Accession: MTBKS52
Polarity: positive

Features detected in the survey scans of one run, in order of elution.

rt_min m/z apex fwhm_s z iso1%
16.86 639.648 2.4e1 6 - -
16.86 555.571 2.1e1 7 - -
16.86 583.485 2.0e1 7 - -
16.86 484.488 2.0e1 9 - -
16.86 545.482 1.7e1 3 - -
16.87 662.654 5.7e1 4 - -
16.87 563.527 3.9e1 7 - -
16.87 692.703 3.5e1 4 - -
16.87 605.580 3.3e1 8 - -
16.87 702.674 2.9e1 5 1 70
16.87 700.663 2.5e1 7 - -
16.87 112.089 1.7e1 6 - -
16.88 551.530 3.8e1 7 - -
16.88 649.650 3.2e1 4 - -
16.88 572.514 2.9e1 14 - -
16.88 628.582 2.7e1 3 - -
16.88 589.539 2.7e1 2 - -
16.88 498.508 2.5e1 5 - -
16.88 704.697 2.5e1 4 - -
16.88 610.175 2.3e1 6 - -
16.88 611.636 2.2e1 6 - -
16.88 765.476 1.9e1 10 - -
16.88 671.608 1.8e1 4 - -
16.88 558.498 1.8e1 11 - -
16.88 663.473 1.8e1 6 - -
16.88 627.559 1.7e1 6 - -
16.89 536.519 3.6e1 4 - -
16.89 647.625 3.3e1 4 - -
16.89 637.635 3.3e1 3 - -
16.89 595.607 2.8e1 4 - -
16.89 651.668 2.6e1 4 - -
16.89 657.613 2.0e1 4 - -
16.89 746.731 1.6e1 5 - -
16.90 554.574 3.9e1 4 - -
16.90 273.171 3.8e1 4 - -
16.90 586.532 2.5e1 11 - -
16.90 146.979 1.9e1 6 - -
16.90 394.303 1.8e1 8 - -
16.90 550.525 4.2e1 5 - -
16.90 658.616 4.1e1 3 - -
16.90 215.127 3.9e1 17 - -
16.90 182.192 3.4e1 5 - -
16.90 510.498 3.0e1 10 - -
16.90 525.525 2.4e1 3 - -
16.90 549.508 2.3e1 3 - -
16.90 691.705 2.1e1 3 - -
16.91 550.178 4.5e1 5 - -
16.91 644.616 4.2e1 6 - -
16.91 690.690 4.1e1 13 - -
16.91 602.560 4.1e1 4 - -
16.91 630.595 3.8e1 10 - -
16.91 686.649 3.0e1 9 - -
16.91 617.574 2.8e1 10 - -
16.91 544.116 2.7e1 4 - -
16.91 552.181 2.4e1 3 - -
16.91 519.144 1.8e1 5 - -
16.91 102.090 1.8e1 5 - -
16.91 557.098 1.6e1 5 - -
16.92 561.513 3.4e1 12 - -
16.92 560.505 3.0e1 8 - -
16.92 182.188 2.8e1 7 - -
16.92 665.684 2.5e1 8 - -
16.92 564.194 1.9e1 4 - -
16.93 538.527 5.1e1 4 - -
16.93 427.290 4.5e1 5 - -
16.93 524.514 4.1e1 8 - -
16.93 605.572 4.0e1 6 - -
16.93 536.511 3.8e1 4 - -
16.93 575.527 3.0e1 12 - -
16.93 704.685 2.9e1 10 - -
16.93 663.666 2.8e1 5 - -
16.93 102.126 2.3e1 5 - -
16.93 428.284 1.8e1 6 - -
16.94 265.967 6.7e1 9 - -
16.94 273.168 4.9e1 7 - -
16.94 603.555 3.1e1 5 - -
16.94 714.674 2.3e1 3 - -
16.94 708.741 2.1e1 5 - -
16.94 645.609 2.0e1 4 - -
16.94 498.899 2.0e1 3 - -
16.95 229.141 3.9e1 10 - -
16.95 678.694 3.5e1 4 - -
16.95 565.534 3.2e1 5 - -
16.95 578.567 5.9e1 3 - -
16.95 616.577 5.0e1 8 - -
16.95 414.267 3.9e1 3 - -
16.95 716.719 2.1e1 6 - -
16.96 610.625 5.4e1 9 1 39
16.96 554.562 5.0e1 26 - -
16.96 158.966 4.9e1 29 - -
16.96 563.533 3.5e1 7 - -
16.96 581.586 2.9e1 4 - -
16.96 443.336 2.7e1 4 - -
16.96 631.594 2.7e1 16 - -
16.96 558.490 2.4e1 6 - -
16.96 520.487 2.3e1 11 - -
16.96 696.672 1.7e1 4 - -
16.97 594.589 6.6e1 4 - -
16.97 524.525 3.8e1 6 - -
16.97 680.685 2.9e1 7 - -
16.97 506.473 2.2e1 10 - -
16.97 186.148 1.7e1 5 - -
16.98 590.563 5.3e1 11 - -
16.98 676.665 4.7e1 3 - -
16.98 540.554 3.8e1 6 - -
16.98 391.290 3.1e1 10 - -
16.98 670.631 2.9e1 11 - -
16.98 663.652 2.4e1 4 - -
16.98 383.274 1.8e1 7 - -
16.99 618.596 5.8e1 6 - -
16.99 646.628 5.4e1 11 - -
16.99 614.549 3.8e1 4 - -
16.99 526.526 3.1e1 6 - -
16.99 597.616 2.5e1 10 - -
17.00 621.615 3.7e1 10 - -
17.00 579.568 3.1e1 4 - -
17.00 509.485 1.7e1 6 - -
17.00 102.092 1.7e1 6 - -
17.00 515.350 1.7e1 5 - -
17.01 538.533 3.9e1 4 - -
17.01 304.975 3.5e1 11 - -
17.01 707.165 3.5e1 2 - -
17.01 660.645 3.4e1 3 - -
17.01 595.601 3.0e1 7 - -
17.01 642.595 2.9e1 8 - -
17.02 574.523 3.5e1 6 - -
17.02 487.358 2.9e1 5 - -
17.03 193.161 5.2e1 4 - -
17.03 821.539 2.3e1 3 - -
17.04 336.329 3.4e1 3 - -
17.04 679.098 3.1e1 3 - -
17.04 613.546 2.8e1 9 - -
17.04 221.175 2.5e1 4 - -
17.05 284.184 7.3e1 4 - -
17.05 226.182 6.9e1 5 - -
17.05 268.266 6.4e1 4 - -
17.05 282.281 6.1e1 4 - -
17.05 304.308 4.8e1 4 - -
17.05 212.201 4.7e1 4 - -
17.05 390.300 4.6e1 4 - -
17.05 229.203 4.5e1 3 - -
17.05 198.187 4.3e1 3 - -
17.05 679.553 3.8e1 3 - -
17.05 211.173 3.7e1 4 - -
17.05 377.323 2.6e1 4 - -
17.05 163.151 2.2e1 2 - -
17.06 254.249 6.3e1 4 - -
17.06 175.149 3.9e1 5 - -
17.06 184.172 2.6e1 4 - -
17.06 248.169 2.5e1 5 - -
17.06 242.213 2.5e1 3 - -
17.06 599.507 2.2e1 8 - -
17.06 341.800 5.6e1 3 - -
17.06 601.543 2.7e1 8 - -
17.06 471.339 2.0e1 7 - -
17.07 650.655 5.7e1 5 - -
17.07 666.689 2.9e1 5 - -
17.08 639.661 2.6e1 4 - -
17.08 557.477 1.6e1 4 - -
17.09 661.641 2.8e1 4 - -
17.09 393.307 2.5e1 6 - -
17.10 594.589 7.3e1 4 - -
17.10 443.330 5.3e1 6 - -
17.10 273.167 4.8e1 5 - -
17.10 534.494 3.7e1 21 - -
17.10 112.090 2.2e1 11 - -
17.10 537.916 2.1e1 4 - -
17.10 444.322 1.6e1 3 - -
17.11 590.555 6.1e1 7 - -
17.11 550.531 5.2e1 6 - -
17.11 595.589 5.0e1 4 - -
17.11 524.522 4.9e1 6 - -
17.11 538.527 4.5e1 4 - -
17.11 688.674 4.4e1 4 - -
17.11 637.642 3.2e1 4 - -
17.11 718.712 3.1e1 3 - -
17.12 638.648 5.3e1 13 - -
17.12 524.514 4.6e1 4 - -
17.12 567.569 4.5e1 30 - -
17.12 522.499 4.4e1 12 - -
17.12 651.665 3.3e1 9 - -
17.12 553.557 3.2e1 4 - -
17.12 546.496 3.2e1 14 - -
17.12 598.620 3.1e1 10 - -
17.12 642.583 2.8e1 6 - -
17.12 391.282 2.8e1 5 - -
17.12 575.536 2.8e1 11 - -
17.12 730.706 2.8e1 6 - -
17.12 512.516 2.7e1 6 - -
17.12 558.506 2.4e1 4 - -
17.12 673.643 2.4e1 7 - -
17.12 593.588 4.9e1 6 - -
17.12 680.692 4.2e1 3 - -
17.12 589.537 3.7e1 8 - -
17.12 704.701 3.6e1 4 - -
17.12 706.717 3.4e1 8 - -
17.12 670.622 3.0e1 4 - -
17.12 556.582 2.6e1 5 - -
17.12 605.896 2.3e1 3 - -
17.12 197.976 2.3e1 5 - -
